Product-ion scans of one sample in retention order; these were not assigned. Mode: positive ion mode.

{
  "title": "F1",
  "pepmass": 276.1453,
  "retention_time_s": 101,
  "mass_to_charge": [100.0435, 106.0587, 116.0322, 118.0872, 147.0769, 162.0430, 178.1246, 191.0848, 211.1436, 229.9349, 233.1320, 240.2052, 241.1411, 276.1431],
  "rel_int": [0.466, 0.568, 0.542, 0.449, 0.593, 1.000, 0.491, 0.449, 0.517, 0.458, 0.508, 0.483, 0.491, 0.864]
}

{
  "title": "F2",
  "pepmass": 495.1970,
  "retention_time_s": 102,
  "mass_to_charge": [95.0608, 185.0810, 203.0199, 209.0804, 267.1482, 270.0738, 281.1950, 283.1183, 286.0659, 287.1192, 337.1050, 338.1075, 339.1082, 347.1460],
  "rel_int": [0.149, 0.145, 0.158, 0.126, 0.134, 0.115, 0.124, 0.128, 0.160, 0.122, 1.000, 0.179, 0.113, 0.119]
}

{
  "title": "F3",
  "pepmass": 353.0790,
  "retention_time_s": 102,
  "mass_to_charge": [76.0365, 114.0907, 193.0205, 211.0973, 215.0755, 217.0712, 234.9962, 269.0424, 293.2856, 303.8644, 313.0847, 345.7548, 351.1873, 351.2251],
  "rel_int": [0.555, 0.504, 0.571, 0.496, 0.529, 0.471, 0.605, 0.496, 0.571, 0.555, 0.513, 0.563, 1.000, 0.992]
}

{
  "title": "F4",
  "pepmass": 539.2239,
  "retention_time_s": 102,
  "mass_to_charge": [149.0630, 223.0938, 224.0351, 225.1037, 303.0299, 337.1032, 337.1721, 338.1063, 341.2674, 345.0935, 350.0520, 361.0641, 381.1279, 429.1066],
  "rel_int": [0.129, 0.127, 0.124, 0.258, 0.134, 1.000, 0.160, 0.239, 0.124, 0.124, 0.150, 0.124, 0.146, 0.141]
}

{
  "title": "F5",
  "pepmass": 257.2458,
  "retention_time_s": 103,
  "mass_to_charge": [105.0358, 108.0906, 109.0994, 117.0891, 136.1189, 163.0750, 164.0759, 165.0896, 173.1272, 191.1608, 225.0567, 231.0302, 239.1468, 257.2485],
  "rel_int": [0.246, 0.232, 0.243, 0.232, 0.232, 1.000, 0.449, 0.279, 0.228, 0.235, 0.246, 0.264, 0.449, 0.493]
}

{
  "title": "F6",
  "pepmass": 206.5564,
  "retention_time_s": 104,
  "mass_to_charge": [86.0313, 105.0336, 118.0612, 155.0374, 155.1018, 163.1098, 165.1241, 169.0787, 171.0983, 184.9917, 185.0809, 186.0477, 188.0650, 195.0501],
  "rel_int": [0.414, 1.000, 0.406, 0.376, 0.406, 0.346, 0.406, 0.331, 0.459, 0.384, 0.511, 0.384, 0.556, 0.805]
}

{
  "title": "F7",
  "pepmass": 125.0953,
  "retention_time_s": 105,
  "mass_to_charge": [80.0543, 84.9616, 103.0501, 106.9384, 107.0874, 108.0603, 123.0129, 125.0971],
  "rel_int": [0.800, 0.866, 0.787, 0.720, 0.720, 1.000, 0.707, 0.600]
}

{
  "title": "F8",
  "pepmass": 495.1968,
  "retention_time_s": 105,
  "mass_to_charge": [145.0482, 193.0315, 205.0899, 221.0843, 227.0891, 233.0790, 255.1286, 265.0145, 276.1345, 283.1517, 287.0451, 317.1178, 321.1305, 337.1046],
  "rel_int": [0.137, 0.119, 0.121, 0.153, 0.114, 0.149, 0.117, 0.135, 0.139, 0.272, 0.114, 0.127, 0.115, 1.000]
}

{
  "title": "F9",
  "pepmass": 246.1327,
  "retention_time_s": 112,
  "mass_to_charge": [89.0218, 103.0522, 132.0269, 137.0622, 147.0759, 169.1279, 170.1272, 177.0966, 186.0857, 200.1234, 209.1454, 211.1406, 213.1124, 246.1305],
  "rel_int": [0.419, 0.400, 0.813, 0.323, 0.374, 0.361, 0.374, 0.342, 0.458, 0.716, 0.348, 0.387, 0.368, 1.000]
}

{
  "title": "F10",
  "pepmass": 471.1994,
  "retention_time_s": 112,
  "mass_to_charge": [105.0515, 160.0826, 210.0560, 210.9905, 211.0598, 261.1065, 261.1350, 262.1166, 265.1441, 285.0717, 310.1932, 314.1726, 393.2097, 432.0642],
  "rel_int": [0.216, 0.226, 0.216, 0.192, 0.195, 1.000, 0.244, 0.258, 0.223, 0.233, 0.209, 0.240, 0.247, 0.219]
}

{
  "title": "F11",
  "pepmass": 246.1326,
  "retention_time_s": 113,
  "mass_to_charge": [89.0209, 95.0476, 99.0755, 105.0372, 114.0206, 132.0261, 144.9812, 146.8638, 153.0898, 175.1102, 187.0930, 200.1320, 211.1318, 229.1729],
  "rel_int": [0.233, 0.257, 0.226, 0.281, 0.226, 1.000, 0.226, 0.222, 0.250, 0.267, 0.240, 0.240, 0.229, 0.233]
}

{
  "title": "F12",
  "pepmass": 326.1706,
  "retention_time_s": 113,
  "mass_to_charge": [110.0733, 116.0798, 116.9794, 129.0730, 133.0835, 178.1298, 179.1207, 246.1598, 254.1485, 263.0507, 268.2865, 280.1611, 307.1931, 326.1682],
  "rel_int": [0.344, 0.312, 0.307, 0.307, 0.365, 0.307, 0.312, 0.292, 0.271, 0.302, 0.286, 0.359, 0.271, 1.000]
}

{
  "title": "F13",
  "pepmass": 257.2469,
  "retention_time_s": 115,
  "mass_to_charge": [105.0316, 113.0569, 133.0862, 148.1240, 163.0743, 164.0765, 169.0865, 203.0680, 207.0818, 239.1253, 240.1311, 240.1616, 251.0460, 257.2468],
  "rel_int": [0.568, 0.321, 0.547, 0.332, 1.000, 0.474, 0.321, 0.347, 0.332, 0.589, 0.453, 0.316, 0.321, 0.832]
}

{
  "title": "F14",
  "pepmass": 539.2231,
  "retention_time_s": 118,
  "mass_to_charge": [181.0495, 188.1278, 209.0805, 223.0921, 225.1102, 241.1396, 257.0660, 293.1462, 337.1038, 338.1075, 340.1485, 349.1973, 394.7012, 420.0793],
  "rel_int": [0.053, 0.054, 0.059, 0.081, 0.159, 0.078, 0.055, 0.061, 1.000, 0.250, 0.061, 0.054, 0.058, 0.061]
}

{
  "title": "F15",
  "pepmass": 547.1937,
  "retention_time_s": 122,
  "mass_to_charge": [115.8812, 148.0176, 187.0958, 199.1469, 201.2225, 225.8746, 228.0998, 233.0777, 233.1499, 337.1047, 338.1105, 339.1067, 340.1099, 526.9802],
  "rel_int": [0.032, 0.039, 0.034, 0.032, 0.035, 0.036, 0.037, 0.130, 0.075, 1.000, 0.299, 0.083, 0.034, 0.033]
}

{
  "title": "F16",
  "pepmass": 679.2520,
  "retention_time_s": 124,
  "mass_to_charge": [201.2453, 255.0717, 284.0592, 335.1060, 336.0403, 337.1053, 338.1070, 345.0827, 363.1866, 364.8971, 365.1365, 366.1381, 367.1442, 463.0618],
  "rel_int": [0.035, 0.053, 0.048, 0.057, 0.045, 0.657, 0.131, 0.036, 0.036, 0.035, 1.000, 0.136, 0.059, 0.037]
}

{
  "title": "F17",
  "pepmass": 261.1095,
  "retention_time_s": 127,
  "mass_to_charge": [97.0637, 132.0997, 139.1131, 143.1039, 144.0636, 146.0442, 147.0508, 169.1202, 196.1288, 199.0936, 207.1001, 214.1408, 226.1466, 242.1758],
  "rel_int": [0.349, 0.411, 0.383, 0.977, 0.371, 1.000, 0.394, 0.394, 0.354, 0.411, 0.514, 0.371, 0.583, 0.663]
}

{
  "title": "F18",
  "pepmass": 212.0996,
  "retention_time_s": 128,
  "mass_to_charge": [89.0566, 94.0653, 105.0334, 106.0370, 109.0621, 149.0589, 150.0636, 155.0704, 167.0687, 173.0772, 193.1321, 194.1157, 195.0648, 195.1054],
  "rel_int": [0.035, 0.036, 0.425, 0.055, 0.069, 1.000, 0.129, 0.039, 0.036, 0.037, 0.036, 0.041, 0.104, 0.047]
}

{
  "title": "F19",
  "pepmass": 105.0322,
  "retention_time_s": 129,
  "mass_to_charge": [103.0502, 105.0321],
  "rel_int": [0.411, 1.000]
}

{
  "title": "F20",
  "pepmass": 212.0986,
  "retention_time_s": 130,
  "mass_to_charge": [105.0325, 119.0851, 138.0600, 149.0594, 150.0613, 151.0713, 153.0901, 154.0934, 155.0671, 163.0375, 167.0693, 179.0330, 193.1307, 195.1457],
  "rel_int": [0.465, 0.038, 0.043, 1.000, 0.164, 0.044, 0.080, 0.037, 0.050, 0.060, 0.045, 0.038, 0.043, 0.046]
}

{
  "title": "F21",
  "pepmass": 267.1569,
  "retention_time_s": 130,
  "mass_to_charge": [137.0588, 140.0690, 151.0806, 157.9919, 159.1052, 167.9537, 181.0468, 193.0840, 193.1282, 209.0758, 229.0806, 233.1532, 249.0716, 267.1588],
  "rel_int": [0.338, 0.328, 0.385, 0.328, 0.344, 0.354, 0.338, 0.395, 0.559, 0.482, 0.338, 0.539, 0.333, 1.000]
}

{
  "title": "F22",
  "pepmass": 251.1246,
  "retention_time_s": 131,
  "mass_to_charge": [101.0980, 104.0697, 106.0420, 127.0785, 160.9868, 164.1167, 170.0780, 192.0771, 200.0962, 209.0747, 215.0202, 215.1254, 249.0877, 251.1223],
  "rel_int": [0.285, 0.250, 0.246, 0.355, 0.234, 0.270, 0.258, 0.273, 0.312, 0.281, 0.238, 0.348, 0.242, 1.000]
}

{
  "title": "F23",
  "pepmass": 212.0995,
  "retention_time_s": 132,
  "mass_to_charge": [105.0325, 105.0611, 106.0355, 111.1165, 147.0060, 149.0593, 150.0615, 151.0603, 153.0875, 155.0682, 163.0387, 183.0691, 193.1295, 195.1443],
  "rel_int": [0.363, 0.046, 0.113, 0.034, 0.034, 1.000, 0.133, 0.051, 0.036, 0.071, 0.038, 0.041, 0.125, 0.083]
}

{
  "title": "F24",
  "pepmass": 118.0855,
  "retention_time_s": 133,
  "mass_to_charge": [110.5536, 118.0854],
  "rel_int": [0.163, 1.000]
}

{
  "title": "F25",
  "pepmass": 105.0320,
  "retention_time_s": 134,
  "mass_to_charge": [95.0434, 105.0321],
  "rel_int": [0.298, 1.000]
}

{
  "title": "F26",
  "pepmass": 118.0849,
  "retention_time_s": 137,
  "mass_to_charge": [102.0939, 110.8652, 113.9634, 118.0842],
  "rel_int": [0.345, 0.026, 0.192, 1.000]
}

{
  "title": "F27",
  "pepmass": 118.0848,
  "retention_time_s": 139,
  "mass_to_charge": [117.0504, 117.0740, 118.0482, 118.0856],
  "rel_int": [0.247, 0.185, 0.193, 1.000]
}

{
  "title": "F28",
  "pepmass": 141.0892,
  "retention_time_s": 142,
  "mass_to_charge": [82.0266, 95.0822, 95.0977, 97.0657, 100.9482, 101.0921, 114.0526, 114.8500, 123.0775, 124.0847, 125.0920, 130.0538, 141.0884],
  "rel_int": [0.495, 0.294, 0.330, 0.309, 0.253, 0.361, 0.366, 0.289, 0.227, 0.392, 0.304, 0.304, 1.000]
}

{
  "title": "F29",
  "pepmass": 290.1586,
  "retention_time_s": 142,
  "mass_to_charge": [115.0419, 123.0814, 130.0470, 135.0796, 144.0732, 167.1175, 183.0719, 190.0905, 198.1160, 213.0688, 241.0902, 243.0572, 255.1232, 290.1615],
  "rel_int": [0.425, 0.413, 1.000, 0.450, 0.550, 0.419, 0.419, 0.400, 0.425, 0.431, 0.431, 0.425, 0.763, 0.856]
}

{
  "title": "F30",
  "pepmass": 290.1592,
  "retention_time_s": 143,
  "mass_to_charge": [112.0909, 114.0992, 130.0487, 139.0375, 148.0563, 159.0806, 176.0536, 198.1467, 230.1218, 249.1410, 266.1484, 275.1379, 275.2072, 290.1592],
  "rel_int": [0.669, 0.534, 0.763, 1.000, 0.534, 0.602, 0.890, 0.551, 0.737, 0.551, 0.602, 0.678, 0.636, 0.932]
}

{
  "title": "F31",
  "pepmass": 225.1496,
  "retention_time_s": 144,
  "mass_to_charge": [93.0673, 96.0810, 119.0959, 125.0564, 127.0727, 151.1123, 155.0714, 161.0952, 162.1339, 167.0661, 181.0490, 189.1256, 207.1390, 209.1535],
  "rel_int": [0.422, 0.410, 0.435, 0.416, 0.621, 1.000, 0.497, 0.472, 0.422, 0.491, 0.509, 0.578, 0.900, 0.714]
}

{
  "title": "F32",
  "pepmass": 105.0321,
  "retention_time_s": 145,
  "mass_to_charge": [89.6530, 105.0327],
  "rel_int": [0.081, 1.000]
}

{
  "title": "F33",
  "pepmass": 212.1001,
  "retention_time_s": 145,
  "mass_to_charge": [86.9260, 105.0327, 106.0344, 137.1319, 149.0588, 150.0616, 153.0896, 155.1587, 167.1062, 169.1236, 175.1111, 177.0939, 194.0519, 195.1005],
  "rel_int": [0.051, 0.418, 0.120, 0.050, 1.000, 0.113, 0.077, 0.046, 0.048, 0.048, 0.045, 0.089, 0.045, 0.077]
}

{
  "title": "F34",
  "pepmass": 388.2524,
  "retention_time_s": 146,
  "mass_to_charge": [89.0592, 89.0724, 123.0813, 132.1011, 133.0832, 149.0951, 207.1382, 225.1483, 229.0675, 297.1484, 324.2064, 371.2261, 372.2333, 388.2547],
  "rel_int": [0.701, 0.229, 0.342, 0.250, 0.662, 0.239, 0.870, 0.377, 0.239, 0.236, 0.236, 1.000, 0.465, 0.391]
}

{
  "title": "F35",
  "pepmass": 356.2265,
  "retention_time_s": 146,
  "mass_to_charge": [105.0331, 112.0825, 124.0934, 157.0961, 163.1022, 171.1191, 177.0569, 187.0930, 189.0886, 219.0526, 225.1074, 251.0806, 286.1499, 321.1951],
  "rel_int": [0.802, 0.677, 0.677, 0.709, 0.677, 0.677, 0.761, 0.740, 0.677, 0.667, 0.709, 0.688, 0.667, 1.000]
}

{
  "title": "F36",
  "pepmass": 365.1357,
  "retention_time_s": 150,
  "mass_to_charge": [113.0781, 124.0825, 161.0651, 179.0677, 200.0823, 222.1085, 239.1313, 243.1242, 245.1382, 264.1386, 323.0573, 363.1844, 363.2112, 365.1355],
  "rel_int": [0.092, 0.080, 0.082, 0.080, 0.097, 0.089, 0.072, 0.075, 0.079, 0.072, 0.081, 0.113, 0.081, 1.000]
}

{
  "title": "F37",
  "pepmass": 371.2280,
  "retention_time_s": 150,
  "mass_to_charge": [130.0561, 133.0851, 143.0776, 149.0959, 161.8532, 177.1111, 181.0496, 193.0842, 229.0738, 255.0844, 342.1203, 355.1699, 369.2961, 371.2258],
  "rel_int": [0.287, 0.577, 0.291, 0.493, 0.294, 0.515, 0.265, 0.265, 0.291, 0.291, 0.334, 0.397, 0.386, 1.000]
}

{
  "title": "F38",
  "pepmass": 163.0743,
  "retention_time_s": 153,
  "mass_to_charge": [84.9561, 99.0755, 103.0562, 104.8906, 105.0333, 105.0616, 123.0350, 131.0553, 132.9142, 134.0948, 143.8870, 154.9929, 156.0688, 163.0760],
  "rel_int": [0.165, 0.136, 0.165, 0.073, 1.000, 0.149, 0.108, 0.142, 0.155, 0.212, 0.092, 0.174, 0.272, 0.874]
}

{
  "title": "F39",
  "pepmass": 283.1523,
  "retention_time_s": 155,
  "mass_to_charge": [101.0600, 135.0425, 137.0597, 165.0900, 173.1140, 188.0649, 201.1274, 207.1424, 225.0745, 225.1104, 260.0887, 265.1434, 280.0027, 283.1507],
  "rel_int": [0.161, 0.145, 0.156, 0.227, 0.145, 0.151, 0.149, 0.142, 0.149, 0.165, 0.158, 0.358, 0.156, 1.000]
}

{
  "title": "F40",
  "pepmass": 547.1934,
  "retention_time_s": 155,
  "mass_to_charge": [149.0584, 163.0742, 173.0931, 233.0776, 263.0796, 268.1692, 286.1801, 295.0822, 307.1537, 313.1197, 335.2205, 337.1044, 338.1068, 339.1435],
  "rel_int": [0.051, 0.055, 0.057, 0.198, 0.043, 0.039, 0.060, 0.043, 0.063, 0.040, 0.040, 1.000, 0.248, 0.086]
}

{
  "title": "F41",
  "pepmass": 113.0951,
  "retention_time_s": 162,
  "mass_to_charge": [77.9605, 95.0851, 96.0844, 110.9196, 113.0948],
  "rel_int": [0.170, 1.000, 0.161, 0.147, 0.798]
}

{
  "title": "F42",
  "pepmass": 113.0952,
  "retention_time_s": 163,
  "mass_to_charge": [88.9186, 94.0324, 95.0855, 113.0941],
  "rel_int": [0.024, 0.069, 0.686, 1.000]
}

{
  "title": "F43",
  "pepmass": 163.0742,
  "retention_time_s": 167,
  "mass_to_charge": [84.9561, 97.9863, 105.0340, 106.0338, 111.0767, 119.0005, 125.9873, 135.1142, 140.0290, 143.9939, 145.0674, 146.1132, 147.0783, 163.0733],
  "rel_int": [0.194, 0.175, 0.759, 0.166, 0.112, 0.147, 0.156, 0.156, 0.162, 0.166, 0.162, 0.166, 0.050, 1.000]
}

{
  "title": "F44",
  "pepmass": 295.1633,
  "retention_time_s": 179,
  "mass_to_charge": [102.0657, 107.0844, 135.1119, 139.0508, 142.0948, 164.1014, 189.0750, 200.1018, 217.1767, 261.1402, 273.1040, 276.1544, 277.1198, 295.1656],
  "rel_int": [0.130, 0.119, 0.107, 0.289, 0.114, 0.207, 0.122, 0.109, 0.119, 0.122, 0.125, 0.162, 0.186, 1.000]
}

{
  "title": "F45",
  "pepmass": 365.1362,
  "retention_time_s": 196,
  "mass_to_charge": [101.0621, 121.0359, 124.0847, 130.0402, 133.0909, 167.0698, 179.1049, 203.1107, 233.1139, 240.1159, 249.1129, 347.1786, 363.1960, 365.1349],
  "rel_int": [0.083, 0.083, 0.097, 0.085, 0.144, 0.104, 0.086, 0.130, 0.124, 0.081, 0.100, 0.212, 0.132, 1.000]
}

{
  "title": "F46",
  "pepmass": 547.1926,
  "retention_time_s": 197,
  "mass_to_charge": [233.0785, 234.0802, 335.1833, 337.1053, 338.1057],
  "rel_int": [0.117, 0.028, 0.038, 1.000, 0.144]
}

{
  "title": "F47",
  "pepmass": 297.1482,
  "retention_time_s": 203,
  "mass_to_charge": [95.0840, 133.0617, 151.1154, 154.0785, 166.0732, 170.0623, 211.0763, 251.1027, 261.1295, 261.1865, 277.2157, 279.1386, 295.1613, 297.1519],
  "rel_int": [0.466, 0.414, 0.433, 0.394, 0.385, 0.389, 0.558, 0.457, 0.423, 0.870, 0.486, 1.000, 0.664, 0.562]
}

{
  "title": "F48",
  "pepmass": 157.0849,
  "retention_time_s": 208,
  "mass_to_charge": [83.0468, 83.0830, 91.0495, 93.0693, 95.0473, 96.0811, 97.0226, 99.0413, 101.0212, 111.0788, 115.0355, 121.1002, 139.0757, 157.0848],
  "rel_int": [0.142, 0.164, 0.161, 0.415, 0.149, 0.195, 0.192, 0.161, 0.158, 0.183, 0.198, 0.152, 0.164, 1.000]
}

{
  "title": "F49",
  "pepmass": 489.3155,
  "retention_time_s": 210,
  "mass_to_charge": [89.0592, 123.0792, 132.0975, 133.0867, 166.0861, 177.1123, 210.1155, 230.1581, 309.1894, 472.7877, 473.2909, 480.8056, 483.2747, 483.7796],
  "rel_int": [0.752, 0.590, 0.524, 1.000, 0.443, 0.419, 0.628, 0.724, 0.514, 0.443, 0.524, 0.471, 0.590, 0.428]
}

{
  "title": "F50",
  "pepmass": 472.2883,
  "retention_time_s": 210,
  "mass_to_charge": [133.0844, 168.1084, 177.1128, 200.1275, 221.1407, 233.0768, 261.1133, 262.1136, 283.1686, 297.7212, 450.2800, 453.1655, 470.2354, 470.2909],
  "rel_int": [1.000, 0.178, 0.277, 0.193, 0.221, 0.312, 0.292, 0.228, 0.180, 0.180, 0.190, 0.178, 0.284, 0.206]
}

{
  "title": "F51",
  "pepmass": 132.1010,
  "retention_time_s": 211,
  "mass_to_charge": [86.0947, 86.9558, 87.0974, 113.9677, 116.0033, 117.9685, 132.1000],
  "rel_int": [0.565, 0.023, 0.091, 0.247, 0.099, 0.099, 1.000]
}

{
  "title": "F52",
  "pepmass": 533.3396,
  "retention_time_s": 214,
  "mass_to_charge": [89.0579, 102.0658, 124.0787, 133.0841, 177.1113, 188.1037, 210.1137, 221.1372, 232.1249, 243.1516, 254.1436, 524.8225, 525.3262, 533.3413],
  "rel_int": [0.712, 0.243, 0.224, 0.881, 0.817, 0.232, 0.327, 0.235, 0.257, 0.292, 0.243, 1.000, 0.613, 0.389]
}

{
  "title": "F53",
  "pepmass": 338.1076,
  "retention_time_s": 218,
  "mass_to_charge": [96.0772, 99.0431, 133.1047, 137.0506, 141.0910, 163.1099, 176.0692, 185.1136, 219.0793, 303.1632, 303.1928, 312.1571, 319.1827, 338.1064],
  "rel_int": [0.096, 0.117, 0.092, 0.090, 0.097, 0.114, 0.090, 0.101, 0.090, 0.147, 0.100, 0.098, 0.104, 1.000]
}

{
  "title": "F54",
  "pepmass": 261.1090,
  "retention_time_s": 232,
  "mass_to_charge": [79.0562, 137.0925, 145.0244, 165.1320, 171.0933, 187.1667, 194.0771, 200.1020, 207.1363, 219.1293, 225.1554, 227.1624, 243.1937, 261.1083],
  "rel_int": [0.314, 0.201, 0.227, 0.205, 0.216, 0.205, 0.235, 0.201, 0.246, 0.246, 0.250, 0.455, 0.216, 1.000]
}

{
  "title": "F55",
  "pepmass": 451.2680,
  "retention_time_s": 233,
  "mass_to_charge": [107.0825, 166.0887, 170.1092, 277.1962, 280.1617, 296.1661, 303.9306, 413.2199, 431.2248, 435.2704, 436.2410, 449.2141, 449.2481, 451.2677],
  "rel_int": [0.152, 0.103, 0.114, 0.137, 0.109, 0.103, 0.103, 0.174, 0.177, 0.209, 0.115, 0.254, 0.197, 1.000]
}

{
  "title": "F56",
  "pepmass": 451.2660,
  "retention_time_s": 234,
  "mass_to_charge": [153.0883, 168.0775, 177.1099, 198.1188, 221.1393, 227.1223, 245.1381, 298.1444, 306.2116, 335.1824, 351.1950, 413.2127, 449.2503, 451.2641],
  "rel_int": [0.133, 0.137, 0.156, 0.133, 0.144, 0.209, 0.297, 0.147, 0.130, 0.198, 0.189, 0.205, 0.381, 1.000]
}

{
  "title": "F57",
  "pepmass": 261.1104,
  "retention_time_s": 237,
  "mass_to_charge": [97.0618, 99.0815, 109.0975, 143.9945, 144.0780, 167.1099, 190.9796, 207.1792, 218.0859, 227.1489, 234.0648, 243.1844, 245.2346, 261.1108],
  "rel_int": [0.218, 0.281, 0.240, 0.196, 0.196, 0.210, 0.214, 0.247, 0.277, 0.207, 0.192, 0.221, 0.210, 1.000]
}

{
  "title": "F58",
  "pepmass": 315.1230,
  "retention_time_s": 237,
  "mass_to_charge": [105.0324, 148.9552, 149.0590, 150.0625, 215.1486, 297.1628],
  "rel_int": [0.106, 0.021, 1.000, 0.148, 0.021, 0.021]
}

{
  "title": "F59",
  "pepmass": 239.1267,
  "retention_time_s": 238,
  "mass_to_charge": [117.0892, 139.0687, 153.0933, 163.0751, 164.0803, 175.0893, 181.0806, 185.0623, 193.0731, 193.1449, 195.1225, 221.1555, 223.1347, 239.1238],
  "rel_int": [0.163, 0.143, 0.161, 1.000, 0.235, 0.210, 0.148, 0.151, 0.185, 0.143, 0.163, 0.146, 0.158, 0.864]
}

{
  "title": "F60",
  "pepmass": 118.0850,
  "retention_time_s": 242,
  "mass_to_charge": [89.0574, 91.0475, 118.0855],
  "rel_int": [0.122, 0.061, 1.000]
}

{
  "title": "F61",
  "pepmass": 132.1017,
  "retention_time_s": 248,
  "mass_to_charge": [86.0949, 87.0412, 87.0946, 89.0613, 113.9678, 132.0997],
  "rel_int": [0.725, 0.050, 0.173, 0.123, 0.145, 1.000]
}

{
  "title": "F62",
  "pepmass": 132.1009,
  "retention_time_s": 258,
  "mass_to_charge": [86.0959, 87.0392, 87.0948, 88.0193, 132.1003],
  "rel_int": [0.699, 0.118, 0.038, 0.045, 1.000]
}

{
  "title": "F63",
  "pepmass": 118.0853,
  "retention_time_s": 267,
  "mass_to_charge": [101.0561, 104.9049, 118.0857],
  "rel_int": [0.127, 0.146, 1.000]
}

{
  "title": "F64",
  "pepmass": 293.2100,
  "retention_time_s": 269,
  "mass_to_charge": [95.0500, 95.0849, 99.0795, 107.0837, 109.0996, 119.1091, 125.0987, 137.0576, 183.1042, 217.0393, 257.1873, 264.1483, 267.2135, 293.2123],
  "rel_int": [0.481, 0.756, 0.431, 0.431, 0.431, 0.456, 0.500, 0.419, 0.456, 0.456, 0.625, 0.419, 0.431, 1.000]
}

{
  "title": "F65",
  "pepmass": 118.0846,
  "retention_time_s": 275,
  "mass_to_charge": [106.6796, 116.5650, 118.0849],
  "rel_int": [0.135, 0.160, 1.000]
}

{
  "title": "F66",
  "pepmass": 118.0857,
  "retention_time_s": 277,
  "mass_to_charge": [95.0143, 118.0860],
  "rel_int": [0.302, 1.000]
}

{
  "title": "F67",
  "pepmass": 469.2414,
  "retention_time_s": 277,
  "mass_to_charge": [113.0611, 133.0848, 171.1044, 227.1288, 229.1579, 261.1079, 276.1895, 281.1750, 283.1284, 401.2920, 433.2508, 467.2631, 467.3134, 469.2409],
  "rel_int": [0.204, 0.257, 0.204, 0.327, 0.277, 0.310, 0.218, 0.237, 0.232, 0.218, 0.380, 0.249, 0.207, 1.000]
}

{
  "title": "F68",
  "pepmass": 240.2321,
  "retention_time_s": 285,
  "mass_to_charge": [89.0630, 95.0833, 99.0419, 105.0308, 111.0432, 125.1387, 163.0746, 164.0802, 165.0782, 165.1600, 195.1178, 221.1527, 230.0826, 240.2315],
  "rel_int": [0.087, 0.083, 0.081, 0.165, 0.086, 0.080, 0.431, 0.084, 0.138, 0.077, 0.093, 0.129, 0.104, 1.000]
}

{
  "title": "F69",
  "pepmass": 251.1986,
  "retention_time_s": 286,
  "mass_to_charge": [93.0712, 109.0642, 119.0439, 135.0796, 137.1367, 144.1328, 168.9496, 175.1313, 183.1175, 193.1255, 199.1385, 215.1805, 229.0134, 251.1986],
  "rel_int": [0.575, 0.904, 0.836, 0.822, 0.740, 0.644, 0.767, 1.000, 0.603, 0.794, 0.740, 0.986, 0.740, 0.794]
}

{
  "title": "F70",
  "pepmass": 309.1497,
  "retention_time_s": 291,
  "mass_to_charge": [117.0643, 121.0982, 133.0620, 137.0604, 157.0609, 162.0679, 165.1264, 170.0754, 179.0827, 229.0826, 235.0741, 263.2033, 293.2112, 309.1507],
  "rel_int": [0.138, 0.126, 0.116, 0.136, 0.116, 0.185, 0.128, 0.119, 0.117, 0.240, 0.220, 0.120, 0.144, 1.000]
}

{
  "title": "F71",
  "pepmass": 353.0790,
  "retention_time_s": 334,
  "mass_to_charge": [99.0776, 111.0810, 123.0462, 149.0644, 163.1470, 177.0889, 255.1227, 279.1524, 311.1677, 331.1682, 336.2614, 337.2390, 351.2053, 353.0775],
  "rel_int": [0.190, 0.187, 0.187, 0.312, 0.214, 0.190, 0.193, 0.193, 0.196, 0.229, 0.184, 0.323, 0.279, 1.000]
}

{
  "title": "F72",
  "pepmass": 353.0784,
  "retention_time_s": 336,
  "mass_to_charge": [149.0984, 175.1132, 190.0962, 192.0719, 202.0753, 213.1706, 221.1587, 231.1214, 249.0536, 291.2302, 311.1292, 333.2189, 333.2443, 353.0816],
  "rel_int": [0.178, 0.206, 0.432, 0.238, 0.229, 0.181, 0.181, 0.181, 0.197, 0.302, 0.181, 0.209, 0.190, 1.000]
}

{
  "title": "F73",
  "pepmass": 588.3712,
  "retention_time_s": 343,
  "mass_to_charge": [109.1037, 154.0826, 189.1131, 199.1669, 207.1392, 243.1577, 276.1943, 337.1037, 399.2379, 410.3218, 411.3275, 415.2320, 569.3321, 588.3698],
  "rel_int": [0.253, 0.249, 0.222, 0.229, 0.220, 0.402, 0.222, 1.000, 0.280, 0.353, 0.304, 0.416, 0.573, 0.940]
}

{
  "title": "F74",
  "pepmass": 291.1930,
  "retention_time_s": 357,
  "mass_to_charge": [97.0636, 97.0989, 123.1166, 149.0957, 149.1321, 175.1432, 187.1162, 251.1657, 255.1667, 255.2288, 256.2283, 275.1984, 289.1764, 291.1956],
  "rel_int": [0.112, 0.099, 0.114, 0.110, 0.115, 0.105, 0.153, 0.123, 0.135, 0.101, 0.101, 0.203, 0.165, 1.000]
}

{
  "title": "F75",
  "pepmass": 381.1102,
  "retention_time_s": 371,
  "mass_to_charge": [83.0486, 93.9575, 109.1034, 119.0896, 130.0742, 164.1500, 175.0184, 195.1170, 235.2099, 255.2020, 257.0790, 291.2674, 334.2501, 381.1110],
  "rel_int": [0.126, 0.143, 0.148, 0.143, 0.148, 0.128, 0.122, 0.154, 0.128, 0.137, 0.174, 0.139, 0.122, 1.000]
}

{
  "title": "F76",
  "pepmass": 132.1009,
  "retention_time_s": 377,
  "mass_to_charge": [86.0957, 87.0929, 91.0544, 113.9633, 115.9797, 132.1004],
  "rel_int": [0.422, 0.220, 0.202, 0.120, 0.220, 1.000]
}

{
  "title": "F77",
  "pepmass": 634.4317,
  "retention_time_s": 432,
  "mass_to_charge": [102.0679, 117.0896, 133.0853, 177.1111, 221.1393, 289.1695, 319.2214, 337.1071, 377.2160, 622.9410, 623.4349, 623.9352, 631.4500, 631.9523],
  "rel_int": [0.517, 0.305, 0.839, 0.732, 0.297, 0.275, 0.269, 0.278, 0.333, 0.265, 0.267, 0.303, 1.000, 0.517]
}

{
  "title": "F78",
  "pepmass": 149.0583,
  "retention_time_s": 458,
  "mass_to_charge": [76.9773, 98.9846, 105.0325, 121.0281, 149.0594],
  "rel_int": [0.061, 0.092, 0.264, 0.061, 1.000]
}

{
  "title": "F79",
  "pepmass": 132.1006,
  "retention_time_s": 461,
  "mass_to_charge": [86.0964, 87.1004, 89.0555, 103.8671, 115.9637, 117.9598, 132.1013],
  "rel_int": [0.521, 0.111, 0.066, 0.099, 0.088, 0.071, 1.000]
}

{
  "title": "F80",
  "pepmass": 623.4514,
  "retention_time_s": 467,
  "mass_to_charge": [89.0581, 117.0909, 133.0842, 177.1097, 295.6836, 502.8069, 614.9358, 615.4371, 615.9322, 617.4192, 620.4443, 621.4170, 621.4653, 623.4506],
  "rel_int": [0.378, 0.305, 1.000, 0.579, 0.359, 0.311, 0.427, 0.557, 0.514, 0.331, 0.308, 0.350, 0.285, 0.915]
}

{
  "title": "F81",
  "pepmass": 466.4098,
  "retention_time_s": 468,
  "mass_to_charge": [89.0590, 117.0870, 133.0851, 177.1129, 239.1502, 240.1488, 299.2983, 421.3547, 445.3601, 449.3831, 450.3861, 451.3865, 464.3388, 466.4096],
  "rel_int": [0.079, 0.079, 0.160, 0.078, 0.177, 0.057, 0.062, 0.052, 0.053, 1.000, 0.269, 0.066, 0.052, 0.166]
}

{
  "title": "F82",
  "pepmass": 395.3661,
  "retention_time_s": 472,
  "mass_to_charge": [81.0678, 93.0721, 105.0679, 109.0995, 111.1145, 131.0836, 133.0997, 149.0570, 159.1084, 160.1204, 163.1506, 195.1203, 377.3258, 395.3678],
  "rel_int": [0.343, 0.163, 0.167, 0.203, 0.192, 0.126, 0.192, 0.127, 0.153, 0.224, 0.190, 0.203, 0.402, 1.000]
}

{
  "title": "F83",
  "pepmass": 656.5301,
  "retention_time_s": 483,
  "mass_to_charge": [97.0996, 115.0760, 134.0851, 177.1117, 290.7246, 301.1955, 306.1629, 313.2700, 317.2172, 338.1091, 339.1079, 492.3720, 653.4514, 656.5308],
  "rel_int": [0.458, 0.422, 0.398, 0.434, 0.331, 0.514, 0.354, 0.354, 0.311, 0.430, 0.498, 0.335, 0.402, 1.000]
}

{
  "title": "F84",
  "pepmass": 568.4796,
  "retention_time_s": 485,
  "mass_to_charge": [107.0516, 163.0694, 167.0662, 251.1324, 311.1605, 485.3839, 551.4495, 551.4908, 552.4589, 553.4280, 554.4285, 565.3605, 565.4304, 568.4796],
  "rel_int": [0.223, 0.233, 0.223, 0.249, 0.246, 0.252, 0.403, 0.295, 0.233, 0.705, 0.312, 0.243, 0.282, 1.000]
}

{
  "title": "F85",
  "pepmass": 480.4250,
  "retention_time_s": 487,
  "mass_to_charge": [95.0880, 111.1124, 133.0837, 239.1472, 247.2121, 283.1686, 337.1030, 459.3476, 461.3651, 463.3997, 464.4019, 465.3794, 466.3822, 480.4188],
  "rel_int": [0.159, 0.182, 0.257, 0.213, 0.161, 0.207, 0.186, 0.188, 0.236, 1.000, 0.429, 0.293, 0.215, 0.226]
}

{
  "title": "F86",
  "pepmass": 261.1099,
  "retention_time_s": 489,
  "mass_to_charge": [81.9616, 121.0958, 126.9621, 129.0740, 188.2015, 207.1306, 207.1707, 208.1389, 209.1582, 232.8014, 235.2036, 238.8885, 244.1183, 261.1106],
  "rel_int": [0.015, 0.137, 0.015, 0.111, 0.098, 0.093, 0.103, 0.119, 0.124, 0.015, 0.142, 0.062, 0.106, 1.000]
}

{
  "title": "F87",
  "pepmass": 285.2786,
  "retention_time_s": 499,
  "mass_to_charge": [85.1011, 87.0399, 89.0566, 103.0729, 111.0788, 129.0988, 135.1154, 167.1406, 174.1580, 206.1390, 239.1496, 243.2401, 267.2685, 285.2802],
  "rel_int": [0.164, 0.084, 0.107, 0.125, 0.122, 0.095, 0.080, 0.088, 0.096, 0.071, 0.091, 0.093, 0.079, 1.000]
}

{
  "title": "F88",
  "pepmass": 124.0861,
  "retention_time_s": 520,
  "mass_to_charge": [82.9797, 91.8916, 92.9829, 102.9190, 105.0678, 124.0861],
  "rel_int": [0.043, 0.039, 0.036, 0.047, 0.044, 1.000]
}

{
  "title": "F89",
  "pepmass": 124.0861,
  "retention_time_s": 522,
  "mass_to_charge": [94.9078, 108.0803, 118.1088, 119.0982, 124.0857],
  "rel_int": [0.041, 0.042, 0.040, 0.043, 1.000]
}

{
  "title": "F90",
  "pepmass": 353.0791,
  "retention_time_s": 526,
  "mass_to_charge": [120.0894, 123.0858, 149.0982, 151.1441, 153.0219, 177.1628, 242.2861, 291.1857, 300.8022, 326.7297, 334.3078, 351.1278, 351.2156, 353.0821],
  "rel_int": [0.375, 0.411, 0.399, 0.393, 0.447, 0.345, 0.351, 0.327, 0.351, 0.339, 0.333, 0.476, 1.000, 0.798]
}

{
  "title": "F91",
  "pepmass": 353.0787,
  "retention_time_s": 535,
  "mass_to_charge": [89.0536, 119.0786, 148.9332, 152.0987, 177.1627, 230.1398, 255.0112, 313.1973, 333.2002, 334.3032, 337.2181, 351.1830, 351.2149, 353.0760],
  "rel_int": [0.305, 0.272, 0.263, 0.225, 0.160, 0.197, 0.249, 0.258, 0.282, 0.221, 0.305, 0.441, 1.000, 0.634]
}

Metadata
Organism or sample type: Homo sapiens
Mass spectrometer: maXis
Preparation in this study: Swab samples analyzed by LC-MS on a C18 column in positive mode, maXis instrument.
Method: C18 column, positive mode, maXis
Material: skin swab, chest
Project: Surferbiome London
MassIVE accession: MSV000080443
